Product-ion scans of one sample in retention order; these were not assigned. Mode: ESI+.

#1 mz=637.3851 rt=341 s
ms2:
  80.055: 37
  89.060: 61
  102.068: 26
  124.082: 51
  131.072: 14
  133.087: 100
  144.078: 20
  146.096: 42
  155.102: 13
  166.091: 25
  177.113: 52
  188.100: 15
  199.126: 17
  210.117: 15
  221.141: 27
  254.144: 12
  265.158: 12
  276.158: 12

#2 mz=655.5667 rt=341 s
ms2:
  80.055: 17
  89.060: 53
  102.068: 29
  124.081: 35
  133.087: 100
  144.079: 13
  146.097: 13
  155.101: 26
  166.091: 17
  177.112: 40
  188.104: 25
  199.129: 10
  206.776: 8
  221.136: 13
  243.156: 7
  254.137: 10
  309.175: 8
  653.315: 8

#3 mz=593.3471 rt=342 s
ms2:
  80.056: 8
  89.060: 25
  102.070: 12
  124.083: 23
  133.088: 35
  144.078: 7
  146.094: 10
  155.101: 6
  166.091: 10
  177.114: 25
  180.103: 26
  221.142: 6
  232.132: 9
  301.160: 10
  303.172: 100
  304.172: 16
  468.249: 13
  469.259: 6

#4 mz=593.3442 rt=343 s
ms2:
  73.030: 4
  80.054: 6
  87.042: 5
  89.061: 12
  102.068: 11
  122.064: 4
  124.079: 11
  133.086: 18
  164.072: 5
  180.103: 100
  181.106: 14
  189.050: 4
  301.155: 16
  303.171: 47
  304.175: 12
  343.168: 16
  344.173: 8
  468.248: 5

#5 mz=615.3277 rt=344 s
ms2:
  80.055: 15
  89.060: 33
  102.068: 12
  124.083: 24
  133.087: 65
  144.079: 23
  146.094: 31
  155.100: 14
  177.113: 34
  188.104: 21
  202.085: 13
  210.117: 20
  232.130: 15
  311.138: 16
  313.156: 26
  325.156: 20
  490.236: 14
  613.295: 100

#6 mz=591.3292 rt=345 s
ms2:
  73.029: 2
  89.060: 7
  102.068: 3
  122.062: 4
  124.078: 7
  133.086: 7
  180.103: 100
  181.107: 9
  301.156: 28
  302.158: 8
  303.172: 29
  304.174: 6
  343.167: 21
  344.173: 17
  466.233: 6
  467.238: 3
  468.252: 9
  469.251: 3

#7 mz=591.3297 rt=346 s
ms2:
  73.028: 5
  80.055: 5
  89.061: 14
  102.069: 7
  124.078: 8
  133.086: 11
  180.103: 100
  181.106: 15
  301.156: 35
  302.162: 4
  303.171: 22
  304.173: 5
  343.164: 20
  344.175: 12
  345.174: 4
  466.230: 7
  468.248: 6
  469.247: 5

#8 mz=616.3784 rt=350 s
ms2:
  73.028: 15
  73.066: 15
  87.046: 15
  89.061: 71
  102.069: 41
  124.082: 51
  133.086: 100
  144.077: 27
  146.096: 42
  155.099: 25
  166.090: 24
  168.107: 15
  177.114: 63
  188.106: 19
  210.121: 15
  221.137: 17
  254.143: 18
  393.207: 16

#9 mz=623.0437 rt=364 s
ms2:
  89.060: 8
  102.069: 6
  125.991: 5
  133.088: 6
  331.956: 13
  351.962: 7
  353.957: 7
  393.971: 14
  413.980: 10
  415.973: 13
  455.989: 12
  457.984: 6
  475.994: 20
  477.990: 33
  478.992: 5
  540.006: 100
  541.010: 14
  558.018: 26

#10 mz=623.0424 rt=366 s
ms2:
  89.061: 4
  133.088: 6
  331.960: 4
  351.961: 8
  393.972: 14
  413.981: 8
  415.973: 13
  455.987: 15
  475.994: 11
  477.989: 31
  540.006: 100
  541.010: 11
  558.018: 32
  623.033: 98

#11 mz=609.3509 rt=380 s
ms2:
  80.951: 9
  89.061: 13
  91.066: 6
  102.068: 11
  133.088: 13
  144.075: 17
  166.090: 9
  195.105: 6
  221.137: 6
  221.785: 6
  263.127: 7
  311.164: 6
  395.246: 6
  526.294: 6
  595.327: 6
  609.342: 100

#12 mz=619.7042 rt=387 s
ms2:
  133.087: 5
  270.986: 4
  289.941: 5
  331.950: 4
  333.950: 4
  351.961: 7
  393.972: 16
  395.972: 5
  413.984: 6
  415.973: 11
  455.985: 15
  457.988: 3
  475.996: 16
  477.989: 34
  493.999: 4
  540.006: 100
  541.015: 6
  558.018: 25

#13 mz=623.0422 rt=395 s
ms2:
  89.061: 7
  133.086: 8
  289.946: 6
  291.944: 6
  331.955: 9
  351.960: 6
  353.955: 7
  393.971: 19
  413.978: 16
  415.975: 19
  455.993: 21
  457.984: 7
  475.995: 26
  477.989: 40
  478.989: 7
  540.006: 100
  541.015: 10
  558.017: 36

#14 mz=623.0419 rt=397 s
ms2:
  89.060: 6
  144.077: 5
  331.957: 9
  351.962: 6
  352.950: 5
  393.969: 14
  413.978: 11
  415.971: 11
  455.990: 15
  457.983: 6
  475.996: 17
  477.990: 36
  478.990: 5
  494.010: 4
  540.007: 100
  541.008: 12
  558.017: 33

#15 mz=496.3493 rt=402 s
ms2:
  60.080: 2
  86.097: 12
  97.064: 3
  104.108: 35
  105.112: 3
  123.044: 7
  124.999: 7
  166.064: 3
  184.075: 100
  185.078: 11
  197.080: 3
  220.937: 3
  258.111: 5
  313.279: 3
  437.206: 3

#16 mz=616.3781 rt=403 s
ms2:
  73.030: 31
  89.060: 77
  123.041: 30
  124.081: 88
  133.087: 92
  144.080: 69
  189.048: 28
  251.132: 43
  331.953: 30
  393.971: 50
  395.013: 28
  415.962: 39
  475.996: 53
  477.992: 95
  493.272: 27
  540.005: 100
  558.015: 96

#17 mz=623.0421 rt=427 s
ms2:
  289.945: 6
  291.943: 5
  331.956: 8
  351.960: 6
  393.970: 19
  413.976: 11
  415.974: 12
  455.991: 15
  457.987: 7
  475.995: 20
  477.989: 37
  540.006: 100
  541.009: 13
  558.019: 34

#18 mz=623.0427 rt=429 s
ms2:
  289.944: 5
  331.951: 8
  393.971: 15
  395.967: 4
  413.981: 8
  415.972: 18
  455.989: 20
  457.987: 7
  475.993: 20
  477.989: 42
  478.993: 5
  540.007: 100
  541.012: 11
  558.017: 30

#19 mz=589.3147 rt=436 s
ms2:
  89.061: 10
  122.064: 8
  133.089: 10
  146.097: 7
  180.105: 27
  197.078: 5
  299.138: 5
  300.146: 5
  301.157: 100
  302.159: 31
  303.175: 5
  311.151: 6
  466.233: 16
  547.290: 5

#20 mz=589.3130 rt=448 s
ms2:
  73.030: 3
  80.949: 3
  90.977: 3
  124.076: 3
  180.103: 56
  181.106: 5
  239.090: 2
  257.125: 2
  263.165: 3
  297.127: 10
  299.141: 100
  300.144: 25
  301.155: 2
  303.170: 26
  464.222: 21
  465.229: 4
  558.017: 2
  586.047: 3

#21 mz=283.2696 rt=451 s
ms2:
  67.055: 27
  69.070: 84
  79.056: 41
  81.071: 77
  83.050: 19
  83.086: 63
  91.056: 29
  93.071: 87
  95.086: 100
  97.066: 48
  97.101: 25
  105.072: 16
  107.086: 69
  109.103: 18
  111.081: 19
  121.103: 37
  125.097: 17
  135.117: 44

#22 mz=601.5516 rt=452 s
ms2:
  125.135: 14
  133.086: 14
  135.118: 20
  153.129: 19
  167.144: 12
  177.168: 15
  181.158: 16
  191.181: 13
  199.170: 16
  209.190: 12
  223.207: 14
  227.202: 12
  247.242: 47
  248.248: 18
  265.253: 63
  266.255: 23
  283.266: 100
  284.265: 17

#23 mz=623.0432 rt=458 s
ms2:
  290.927: 5
  331.954: 6
  333.950: 5
  351.960: 7
  393.970: 18
  413.979: 11
  415.971: 9
  455.992: 20
  457.981: 7
  475.994: 23
  477.992: 32
  540.006: 100
  541.010: 13
  558.017: 34
  559.021: 5
  560.021: 4

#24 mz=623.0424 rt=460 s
ms2:
  269.938: 7
  331.953: 6
  351.963: 7
  353.959: 5
  393.969: 14
  395.971: 5
  413.978: 10
  415.973: 11
  416.953: 6
  455.984: 13
  457.979: 5
  475.994: 15
  477.988: 41
  478.983: 5
  540.007: 100
  541.011: 9
  542.019: 5
  558.021: 35

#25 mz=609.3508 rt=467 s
ms2:
  80.948: 75
  89.060: 100
  102.068: 75
  133.087: 48
  137.058: 85
  177.111: 51
  181.085: 47
  188.108: 65
  295.150: 62
  317.211: 58

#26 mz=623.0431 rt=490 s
ms2:
  289.944: 8
  290.929: 6
  331.953: 19
  351.965: 8
  373.964: 6
  393.969: 11
  395.967: 5
  413.978: 11
  415.974: 14
  455.991: 23
  457.984: 8
  475.994: 14
  477.992: 47
  478.987: 9
  540.007: 100
  541.007: 10
  558.015: 32
  559.017: 6

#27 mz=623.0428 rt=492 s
ms2:
  125.991: 5
  289.947: 4
  290.929: 4
  291.937: 4
  331.958: 6
  352.945: 4
  393.974: 13
  413.976: 11
  415.975: 11
  455.987: 16
  475.994: 19
  477.989: 35
  540.007: 100
  541.004: 15
  558.015: 27

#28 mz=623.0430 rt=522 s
ms2:
  125.991: 6
  269.943: 6
  289.944: 6
  311.951: 5
  331.954: 6
  351.961: 6
  373.964: 5
  393.972: 19
  413.978: 17
  415.977: 15
  455.987: 16
  457.981: 9
  475.992: 27
  477.991: 39
  478.987: 6
  540.008: 100
  541.010: 11
  558.015: 36

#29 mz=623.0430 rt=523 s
ms2:
  289.941: 6
  331.954: 8
  351.963: 5
  393.973: 19
  413.984: 8
  415.974: 12
  455.990: 14
  457.983: 6
  475.994: 18
  477.990: 31
  478.988: 5
  540.006: 100
  541.013: 9
  558.018: 32
  559.021: 4

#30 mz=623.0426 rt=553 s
ms2:
  137.057: 5
  289.946: 6
  331.956: 10
  351.961: 11
  393.969: 26
  413.975: 9
  415.973: 12
  455.990: 17
  475.997: 15
  477.990: 44
  540.006: 100
  541.003: 11
  558.017: 30

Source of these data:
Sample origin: Homo sapiens
Instrument: maXis
This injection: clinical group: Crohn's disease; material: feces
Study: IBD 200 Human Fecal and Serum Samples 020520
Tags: human, fecal, IBD
